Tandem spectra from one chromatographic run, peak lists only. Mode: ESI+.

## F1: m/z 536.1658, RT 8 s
Product m/z | INTENSITY (%)
91.0579 | 6
149.0450 | 8
167.0555 | 23
223.0637 | 6
239.0949 | 10
281.0505 | 10
299.0616 | 100
300.0620 | 5
344.9763 | 10
359.0284 | 11
415.0368 | 23

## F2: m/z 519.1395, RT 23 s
Product m/z | INTENSITY (%)
91.0579 | 16
149.0449 | 12
167.0555 | 35
223.0636 | 6
239.0947 | 10
281.0508 | 11
299.0616 | 100
300.0617 | 7
344.9763 | 18
359.0283 | 14
415.0364 | 15

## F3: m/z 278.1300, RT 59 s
Product m/z | INTENSITY (%)
57.0707 | 8
129.0183 | 3
133.0496 | 4
149.0232 | 73
157.0494 | 100
158.0528 | 11
203.0913 | 3

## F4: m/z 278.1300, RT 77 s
Product m/z | INTENSITY (%)
57.0707 | 7
129.0183 | 3
133.0496 | 4
149.0232 | 69
157.0494 | 100
158.0528 | 11
203.0912 | 4

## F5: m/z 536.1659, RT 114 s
Product m/z | INTENSITY (%)
91.0580 | 5
149.0449 | 10
167.0555 | 27
223.0639 | 6
239.0949 | 11
281.0508 | 12
299.0617 | 100
300.0620 | 7
344.9764 | 11
359.0287 | 15
415.0366 | 29

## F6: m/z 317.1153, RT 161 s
Product m/z | INTENSITY (%)
62.9826 | 7
90.9772 | 100
91.0548 | 7
92.0581 | 4
118.9718 | 27
129.9878 | 9
132.0031 | 9
133.9825 | 30
134.0190 | 19
135.0032 | 10
156.9483 | 4
158.9641 | 5
180.8948 | 8
202.9779 | 5
220.9879 | 7
249.9153 | 7
265.0252 | 4
294.1043 | 4

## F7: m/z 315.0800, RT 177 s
Product m/z | INTENSITY (%)
90.9771 | 75
91.0547 | 100
92.0580 | 58
97.0288 | 4
136.0618 | 16
149.0233 | 45
150.0266 | 35
158.9641 | 3
180.0033 | 4
234.1124 | 4
273.1097 | 4
315.0835 | 12

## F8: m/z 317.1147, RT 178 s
Product m/z | INTENSITY (%)
90.9772 | 100
135.0029 | 3
158.9641 | 5
180.0034 | 8
180.8944 | 11
180.9038 | 10
180.9875 | 4
202.8855 | 4
220.8965 | 4
221.9203 | 4
249.0706 | 5
249.9152 | 9
317.1166 | 6

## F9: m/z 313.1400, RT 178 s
Product m/z | INTENSITY (%)
90.9772 | 12
91.0546 | 100
149.0232 | 50

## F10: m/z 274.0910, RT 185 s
Product m/z | INTENSITY (%)
90.9771 | 41
122.9247 | 18
136.9612 | 1
158.0437 | 3
159.0277 | 11
164.9301 | 1
178.0864 | 1
185.0574 | 4
194.0812 | 4
204.9571 | 2
205.0446 | 1
205.0683 | 4
205.9583 | 1
206.0462 | 2
274.0909 | 100

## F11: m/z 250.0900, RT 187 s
Product m/z | INTENSITY (%)
118.0780 | 11
136.0618 | 86
149.0234 | 3
150.0676 | 10
160.1247 | 7
161.0961 | 59
162.0993 | 8
176.1196 | 11
250.0934 | 100

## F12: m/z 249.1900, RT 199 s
Product m/z | INTENSITY (%)
90.9771 | 4
118.0779 | 18
133.1012 | 4
136.0617 | 46
150.0675 | 15
160.1246 | 12
161.0960 | 100
162.0993 | 3
176.1195 | 20
180.9038 | 17

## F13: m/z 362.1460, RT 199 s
Product m/z | INTENSITY (%)
90.9771 | 34
136.0618 | 100
158.9640 | 39
185.0572 | 6
226.9513 | 8
273.1459 | 10

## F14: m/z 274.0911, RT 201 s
Product m/z | INTENSITY (%)
61.0405 | 1
83.0222 | 2
90.9771 | 13
109.1015 | 1
122.9247 | 5
136.9611 | 1
142.9480 | 1
157.0496 | 1
157.9274 | 1
158.0437 | 2
159.0277 | 17
164.9300 | 4
178.0862 | 2
185.0572 | 5
186.0609 | 1
194.0811 | 4
203.0679 | 1
204.9572 | 1
205.0446 | 2
205.0681 | 4
206.0465 | 2
206.9539 | 1
213.0012 | 1
230.9465 | 1
232.9230 | 1
233.1510 | 1
234.0732 | 1
255.1733 | 1
257.0812 | 1
274.0909 | 100

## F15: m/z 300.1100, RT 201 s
Product m/z | INTENSITY (%)
89.0602 | 8
133.0859 | 8
142.9480 | 5
164.9299 | 17
165.0134 | 5
177.1120 | 3
180.9038 | 10
186.9118 | 23
204.9224 | 9
211.0575 | 26
212.0610 | 3
225.0731 | 9
245.0782 | 7
250.9152 | 3
254.8991 | 15
271.0785 | 17
272.0819 | 3
283.1747 | 7
300.1131 | 100

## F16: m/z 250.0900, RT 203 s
Product m/z | INTENSITY (%)
90.9771 | 4
118.0779 | 18
120.0571 | 3
133.1011 | 4
136.0616 | 87
149.0232 | 6
150.0674 | 16
160.1245 | 12
161.0959 | 96
162.0992 | 14
176.1195 | 19
177.1226 | 3
180.9037 | 7
250.0931 | 100

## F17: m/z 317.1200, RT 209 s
Product m/z | INTENSITY (%)
90.9772 | 12
142.9482 | 3
164.9300 | 12
180.9040 | 100
186.9120 | 7
196.8780 | 11
202.8859 | 29
220.8965 | 33
266.8925 | 9
270.8733 | 26
274.9004 | 3

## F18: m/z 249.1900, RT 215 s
Product m/z | INTENSITY (%)
112.8960 | 5
118.0779 | 18
133.1012 | 4
136.0618 | 25
150.0675 | 15
160.1246 | 12
161.0960 | 100
162.0994 | 3
164.9300 | 50
176.1196 | 21
180.9039 | 59

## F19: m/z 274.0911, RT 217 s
Product m/z | INTENSITY (%)
80.9485 | 4
81.0317 | 2
83.0222 | 1
90.9772 | 14
96.9223 | 3
107.9673 | 3
120.9874 | 7
122.9248 | 3
136.9612 | 1
142.9481 | 6
155.0538 | 1
157.0138 | 1
157.0494 | 2
158.0436 | 2
158.9217 | 1
159.0278 | 20
163.1481 | 2
164.9300 | 11
178.0862 | 2
180.9041 | 5
183.9215 | 1
185.0573 | 26
186.0606 | 4
186.9117 | 1
194.0814 | 5
203.0681 | 5
205.0682 | 2
213.0006 | 2
228.9332 | 4
233.8994 | 1
251.9101 | 2
256.8898 | 2
274.0909 | 100

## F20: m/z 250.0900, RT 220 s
Product m/z | INTENSITY (%)
80.9484 | 4
107.9671 | 5
118.0779 | 13
136.0617 | 37
149.0233 | 4
150.0675 | 12
160.1246 | 9
161.0960 | 72
162.0992 | 11
164.9299 | 100
176.1195 | 14
250.0932 | 43

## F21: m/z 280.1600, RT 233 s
Product m/z | INTENSITY (%)
57.0706 | 11
149.0232 | 100
150.0265 | 11
167.0338 | 3

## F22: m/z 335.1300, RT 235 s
Product m/z | INTENSITY (%)
58.0660 | 6
107.9671 | 7
149.0233 | 7
164.9205 | 17
164.9299 | 100
249.9075 | 13
335.1251 | 55

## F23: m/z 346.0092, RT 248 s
Product m/z | INTENSITY (%)
70.0658 | 3
99.0921 | 3
112.0998 | 75
114.9353 | 3
130.9666 | 3
152.0705 | 25
154.0188 | 4
158.0138 | 6
162.0086 | 13
171.9930 | 3
172.0293 | 54
174.0087 | 7
186.0086 | 6
186.0450 | 15
194.0812 | 13
212.0242 | 7
214.0399 | 6
217.0270 | 14
229.9984 | 15
230.0348 | 13
243.0063 | 18
258.0297 | 59
261.0168 | 12
276.0404 | 5
302.0194 | 100
346.0090 | 10

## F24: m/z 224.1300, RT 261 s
Product m/z | INTENSITY (%)
149.0232 | 100
150.0266 | 12
165.0546 | 7
177.0545 | 50
178.0578 | 8
224.1279 | 46

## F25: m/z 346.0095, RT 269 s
Product m/z | INTENSITY (%)
70.0658 | 5
112.0997 | 78
152.0570 | 9
152.0705 | 27
158.0134 | 7
162.0084 | 10
172.0292 | 48
174.0086 | 8
186.0086 | 5
186.0450 | 14
194.0810 | 11
202.0030 | 5
212.0242 | 7
214.0397 | 8
217.0273 | 11
229.9983 | 18
230.0349 | 13
243.0061 | 19
258.0296 | 62
261.0167 | 7
276.0398 | 6
302.0192 | 100
346.0093 | 13

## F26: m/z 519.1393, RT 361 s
Product m/z | INTENSITY (%)
91.0579 | 13
149.0449 | 12
167.0555 | 32
221.0841 | 4
223.0636 | 6
239.0951 | 10
281.0507 | 11
299.0616 | 100
300.0621 | 6
344.9766 | 18
359.0283 | 15
415.0367 | 15

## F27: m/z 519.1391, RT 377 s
Product m/z | INTENSITY (%)
73.0475 | 3
91.0578 | 13
149.0448 | 12
167.0554 | 31
223.0634 | 5
239.0947 | 9
281.0507 | 10
299.0614 | 100
300.0620 | 5
344.9761 | 20
359.0280 | 12
415.0363 | 13

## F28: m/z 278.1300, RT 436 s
Product m/z | INTENSITY (%)
57.0707 | 6
133.0496 | 4
149.0232 | 63
157.0494 | 100
158.0527 | 10
203.0912 | 4

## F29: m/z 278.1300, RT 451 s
Product m/z | INTENSITY (%)
57.0707 | 6
133.0496 | 4
149.0233 | 64
157.0495 | 100
158.0528 | 11
203.0913 | 4

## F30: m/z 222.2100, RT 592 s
Product m/z | INTENSITY (%)
149.0233 | 100
165.0910 | 3
177.0546 | 67
193.1588 | 4

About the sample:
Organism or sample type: Aspergillus nidulans
MS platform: Q Exactive
Study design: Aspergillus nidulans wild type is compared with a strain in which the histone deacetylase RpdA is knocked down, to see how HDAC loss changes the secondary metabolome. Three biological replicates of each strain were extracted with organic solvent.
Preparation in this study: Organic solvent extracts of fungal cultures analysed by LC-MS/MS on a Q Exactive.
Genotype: wild type
Extract: organic solvent extract
Strain: FGSC A4
Title: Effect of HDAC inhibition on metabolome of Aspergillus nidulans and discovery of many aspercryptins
